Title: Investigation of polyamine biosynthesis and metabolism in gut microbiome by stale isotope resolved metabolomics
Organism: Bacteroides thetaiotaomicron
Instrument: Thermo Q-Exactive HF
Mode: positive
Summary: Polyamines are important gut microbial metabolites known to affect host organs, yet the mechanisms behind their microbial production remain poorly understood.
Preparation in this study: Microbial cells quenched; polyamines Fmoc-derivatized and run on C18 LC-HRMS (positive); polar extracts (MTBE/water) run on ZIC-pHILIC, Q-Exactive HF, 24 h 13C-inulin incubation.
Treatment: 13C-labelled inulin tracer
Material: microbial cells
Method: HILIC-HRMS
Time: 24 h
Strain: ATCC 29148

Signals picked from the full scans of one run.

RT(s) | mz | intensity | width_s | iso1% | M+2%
270 | 221.1130 | 1.3e6 | 20 | - | -
270 | 248.1238 | 8.3e5 | 21 | - | -
270 | 391.1277 | 6.5e5 | 27 | - | -
270 | 190.1072 | 5.9e5 | 35 | - | -
270 | 408.1543 | 2.8e5 | 19 | - | -
270 | 267.1085 | 1.5e6 | 23 | - | -
270 | 207.0876 | 6.7e5 | 15 | 13 | -
270 | 730.3583 | 3.9e5 | 31 | - | -
270 | 288.1186 | 3.4e5 | 17 | - | -
270 | 542.2562 | 3.3e5 | 25 | - | -
271 | 133.1053 | 1.8e6 | 23 | - | -
272 | 129.0659 | 6.8e5 | 12 | - | -
272 | 228.0323 | 2.3e5 | 9 | - | -
273 | 397.1711 | 4.1e5 | 18 | - | -
273 | 314.0913 | 3.7e5 | 13 | - | -
273 | 545.2734 | 3.1e5 | 23 | - | -
273 | 86.0969 | 3.2e6 | 11 | - | -
274 | 227.1139 | 3.1e6 | 38 | 11 | -
275 | 187.0712 | 1.2e6 | 21 | 10 | -
275 | 391.2837 | 3.6e5 | 77 | - | -
275 | 154.0497 | 2.8e5 | 13 | - | -
275 | 232.1178 | 2.6e5 | 27 | - | -
276 | 117.0548 | 3.4e5 | 15 | - | -
276 | 134.0811 | 2.2e5 | 13 | - | -
277 | 211.1080 | 2.3e5 | 20 | - | -
277 | 278.1344 | 4.6e5 | 32 | - | -
279 | 158.0923 | 5.0e5 | 10 | - | -
280 | 166.0725 | 2.4e5 | 6 | - | -
280 | 258.1088 | 2.7e6 | 31 | 10 | -
280 | 355.3679 | 8.0e5 | 73 | 30 | -
280 | 336.3256 | 7.1e5 | 74 | - | -
280 | 114.0915 | 6.9e5 | 20 | - | -
280 | 137.0588 | 5.0e5 | 10 | - | -
280 | 131.0492 | 5.0e5 | 16 | - | -
280 | 291.1547 | 4.4e5 | 22 | - | -
280 | 126.0662 | 4.1e5 | 10 | - | -
280 | 216.1228 | 3.2e5 | 14 | - | -
280 | 352.1498 | 3.1e5 | 24 | - | -
280 | 149.0233 | 2.3e5 | 37 | - | -
280 | 455.4200 | 2.2e5 | 37 | - | -
280 | 204.0977 | 2.2e5 | 18 | - | -
281 | 86.0969 | 3.2e6 | 4 | - | -
281 | 166.0777 | 8.9e5 | 8 | - | -
281 | 210.1003 | 6.6e5 | 14 | - | -
281 | 473.3957 | 5.9e5 | 10 | 33 | -
281 | 228.1956 | 2.9e5 | 18 | - | -
281 | 472.1812 | 2.5e5 | 7 | - | -
281 | 110.0717 | 2.2e5 | 8 | - | -
281 | 324.1286 | 5.1e5 | 16 | - | -
281 | 383.3990 | 5.1e5 | 20 | - | -
282 | 324.0587 | 4.9e5 | 13 | - | -
283 | 165.9660 | 3.9e5 | 10 | - | -
284 | 114.0614 | 6.0e5 | 6 | - | -
284 | 165.9629 | 5.4e5 | 7 | - | -
284 | 107.0705 | 3.7e5 | 57 | - | -
284 | 304.8679 | 2.5e5 | 8 | - | -
285 | 217.0817 | 2.6e6 | 31 | 11 | -
285 | 322.1618 | 7.8e5 | 14 | 15 | -
285 | 159.0763 | 7.1e5 | 34 | - | -
285 | 113.9963 | 4.4e5 | 7 | - | -
285 | 166.2335 | 3.8e5 | 14 | - | -
285 | 114.1504 | 3.1e5 | 8 | - | -
285 | 249.1204 | 2.9e5 | 13 | - | -
285 | 113.9815 | 2.8e5 | 6 | - | -
286 | 166.2073 | 8.6e5 | 5 | - | -
286 | 114.1355 | 7.2e5 | 9 | - | -
286 | 132.1882 | 2.3e5 | 10 | - | -
287 | 117.0660 | 2.7e5 | 17 | - | -
287 | 146.1175 | 2.2e5 | 12 | - | -
287 | 166.0780 | 9.8e5 | 10 | - | -
287 | 113.7143 | 2.5e5 | 13 | - | -
288 | 423.1867 | 6.1e5 | 25 | 28 | -
288 | 298.1142 | 4.4e5 | 16 | - | -
288 | 343.1720 | 2.2e5 | 17 | - | -
289 | 115.0638 | 1.8e6 | 2 | - | -
289 | 330.1767 | 4.4e5 | 11 | - | -
289 | 371.1668 | 3.2e5 | 9 | - | -
289 | 330.1402 | 3.2e5 | 12 | - | -
289 | 269.1133 | 2.8e5 | 10 | - | -
289 | 121.0842 | 2.0e6 | 7 | - | -
289 | 130.1590 | 5.4e5 | 66 | - | -
289 | 228.1221 | 3.8e5 | 10 | - | -
290 | 115.0634 | 1.7e6 | 14 | - | -
290 | 114.0619 | 1.2e6 | 9 | - | -
290 | 114.0721 | 6.3e5 | 7 | - | -
290 | 114.0733 | 4.8e5 | 5 | - | -
290 | 132.0962 | 3.1e5 | 11 | - | -
290 | 383.1644 | 2.7e5 | 30 | - | -
290 | 261.0868 | 2.4e5 | 11 | - | -
291 | 114.0625 | 7.1e5 | 7 | - | -
291 | 166.0968 | 6.6e5 | 29 | - | -
292 | 218.1213 | 6.3e5 | 30 | - | -
292 | 101.0793 | 5.0e5 | 41 | - | -
292 | 279.1311 | 3.3e5 | 11 | - | -
292 | 304.8743 | 3.3e5 | 9 | - | -
292 | 263.8931 | 2.9e5 | 15 | - | -
292 | 113.9827 | 2.4e5 | 12 | - | -
293 | 77.0394 | 2.3e5 | 5 | - | -
293 | 120.0757 | 2.3e5 | 18 | - | -
294 | 140.0534 | 2.4e5 | 29 | - | -
295 | 103.0545 | 2.0e6 | 20 | - | -
295 | 166.0727 | 1.8e6 | 25 | - | -
295 | 166.0778 | 1.4e6 | 21 | - | -
295 | 131.0492 | 8.5e5 | 27 | - | -
295 | 166.2076 | 7.2e5 | 5 | - | -
295 | 118.0653 | 5.5e5 | 25 | - | -
295 | 107.0494 | 5.4e5 | 24 | - | -
295 | 165.4678 | 4.0e5 | 9 | - | -
295 | 166.7078 | 3.7e5 | 13 | - | -
295 | 74.0970 | 2.3e5 | 16 | - | -
296 | 382.1603 | 1.3e6 | 25 | - | -
296 | 149.0597 | 7.8e5 | 29 | - | -
296 | 279.1588 | 7.3e5 | 66 | 13 | -
296 | 165.9628 | 7.3e5 | 2 | - | -
296 | 196.0827 | 2.7e5 | 7 | - | -
297 | 166.0926 | 1.2e6 | 21 | - | -
297 | 332.1696 | 9.4e5 | 14 | 17 | -
297 | 485.2349 | 8.3e5 | 54 | - | -
297 | 263.6344 | 2.4e5 | 18 | - | -
297 | 166.3231 | 2.5e5 | 5 | - | -
297 | 404.2175 | 2.5e5 | 4 | - | -
297 | 120.0859 | 2.4e5 | 7 | - | -
298 | 121.0845 | 2.0e6 | 4 | - | -
298 | 168.0902 | 7.1e5 | 27 | - | -
298 | 184.1179 | 6.1e5 | 16 | - | -
299 | 331.1648 | 1.0e6 | 18 | - | -
299 | 132.1079 | 3.8e5 | 4 | - | -
299 | 166.0944 | 1.5e6 | 30 | - | -
299 | 77.0395 | 3.2e5 | 6 | - | -
301 | 351.1658 | 1.0e6 | 15 | 20 | -
301 | 166.1007 | 3.5e5 | 26 | - | -
301 | 187.0906 | 2.3e5 | 15 | - | -
302 | 340.1501 | 4.4e5 | 12 | - | -
302 | 91.0549 | 3.6e5 | 19 | - | -
303 | 166.0992 | 5.0e5 | 16 | - | -
303 | 113.0348 | 2.7e5 | 13 | - | -
304 | 166.0796 | 1.5e6 | 18 | - | -
304 | 169.0606 | 6.5e5 | 17 | - | -
304 | 160.0967 | 4.1e5 | 15 | - | -
304 | 165.9660 | 4.0e5 | 12 | - | -
304 | 610.1832 | 2.4e5 | 29 | 63 | -
304 | 184.0604 | 2.2e5 | 33 | - | -
304 | 139.0501 | 2.9e6 | 24 | - | -
304 | 186.0872 | 2.1e6 | 19 | - | -
304 | 372.1873 | 1.8e6 | 21 | 15 | -
304 | 239.1136 | 1.5e6 | 23 | - | -
304 | 167.0833 | 9.5e5 | 15 | - | -
304 | 257.1241 | 6.2e5 | 43 | - | -
304 | 60.0451 | 5.2e5 | 41 | - | -
304 | 544.7715 | 4.4e5 | 30 | - | -
304 | 300.1663 | 4.3e5 | 17 | - | -
304 | 298.1856 | 4.0e5 | 21 | - | -
304 | 585.3346 | 2.9e5 | 22 | - | -
304 | 165.8478 | 2.9e5 | 20 | - | -
304 | 263.1057 | 2.6e5 | 11 | - | -
304 | 501.4044 | 2.3e5 | 9 | - | -
305 | 116.0708 | 1.4e6 | 38 | - | -
305 | 184.0715 | 1.1e6 | 35 | - | -
305 | 295.1286 | 7.6e5 | 32 | - | -
305 | 245.1130 | 6.4e5 | 16 | - | -
305 | 317.1815 | 3.8e5 | 15 | - | -
305 | 320.0889 | 2.4e5 | 12 | - | -
306 | 526.2615 | 8.4e5 | 17 | 23 | -
306 | 221.0919 | 4.0e5 | 20 | - | -
307 | 132.0956 | 5.6e5 | 7 | - | -
307 | 165.9391 | 3.9e5 | 8 | - | -
307 | 166.2351 | 4.7e5 | 6 | - | -
308 | 165.9373 | 4.4e5 | 4 | - | -
309 | 166.2325 | 2.9e5 | 4 | - | -
309 | 302.1959 | 2.7e5 | 22 | - | -
309 | 289.1502 | 9.5e5 | 27 | - | -
309 | 323.1452 | 7.4e5 | 15 | - | -
309 | 132.2068 | 3.3e5 | 5 | - | -
309 | 200.0916 | 2.3e5 | 14 | - | -
310 | 126.0662 | 5.7e5 | 12 | - | -
310 | 90.0554 | 3.5e5 | 11 | - | -
310 | 219.0433 | 3.0e5 | 22 | - | -
310 | 381.1877 | 2.5e5 | 18 | - | -
310 | 144.0654 | 2.4e5 | 12 | - | -
311 | 273.0839 | 9.9e5 | 12 | - | -
311 | 250.1044 | 9.5e5 | 14 | - | -
311 | 114.0915 | 7.6e5 | 43 | - | -
311 | 132.0148 | 3.3e5 | 5 | - | -
311 | 137.1368 | 3.1e5 | 8 | - | -
311 | 186.0761 | 2.5e5 | 15 | - | -
311 | 136.9542 | 2.3e5 | 9 | - | -
312 | 159.0276 | 3.4e5 | 13 | - | -
312 | 182.1035 | 4.0e5 | 11 | - | -
312 | 164.1361 | 3.9e5 | 60 | - | -
313 | 283.1146 | 6.6e5 | 16 | - | -
313 | 194.0844 | 5.5e5 | 60 | - | -
313 | 97.0764 | 3.0e5 | 12 | - | -
313 | 127.0503 | 2.9e5 | 18 | - | -
313 | 295.0658 | 2.2e5 | 9 | - | -
314 | 327.1659 | 5.3e5 | 18 | - | -
314 | 474.3798 | 8.3e5 | 14 | 31 | -
314 | 254.1246 | 5.1e5 | 12 | - | -
314 | 213.1061 | 2.6e5 | 3 | - | -
314 | 537.1654 | 2.4e5 | 68 | - | -
315 | 269.1436 | 1.8e6 | 18 | - | -
